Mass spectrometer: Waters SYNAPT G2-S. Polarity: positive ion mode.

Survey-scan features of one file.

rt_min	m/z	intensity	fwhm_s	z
21.65	423.220	3.5e2	37	-
21.65	324.986	3.5e2	93	-
21.65	193.170	3.4e2	45	-
21.65	693.456	2.7e2	28	-
21.65	567.325	2.5e2	28	-
21.73	429.091	5.0e2	33	-
21.73	731.136	4.1e2	129	-
21.73	423.241	3.1e2	48	-
21.73	250.188	2.8e2	28	-
21.73	633.110	2.6e2	37	-
21.79	717.365	5.1e2	231	-
21.79	415.253	4.6e2	77	-
21.79	175.145	4.4e2	57	-
21.79	523.301	4.0e2	105	-
21.79	547.357	3.7e2	44	-
21.79	335.167	3.6e2	40	-
21.79	165.139	3.6e2	48	-
21.79	690.194	3.5e2	113	-
21.79	505.105	3.4e2	32	-
21.79	516.538	3.4e2	57	-
21.79	784.143	2.2e2	53	-
21.87	365.135	5.7e2	68	-
21.87	556.445	3.9e2	40	-
21.87	311.204	3.7e2	122	-
21.87	389.252	3.6e2	68	-
21.87	632.111	3.0e2	65	-
21.87	123.092	2.0e2	28	-
21.93	369.387	5.5e2	37	-
21.93	237.159	4.8e2	41	-
21.93	689.209	4.7e2	60	-
21.93	149.083	4.2e2	142	-
21.93	373.218	4.1e2	72	-
21.93	655.378	3.2e2	57	-
21.99	487.504	7.8e2	142	-
21.99	837.250	7.8e2	15	-
21.99	786.601	6.1e2	122	-
21.99	847.750	4.0e2	109	-
21.99	375.218	3.6e2	53	-
21.99	788.609	3.5e2	57	-
22.07	230.151	4.9e2	77	-
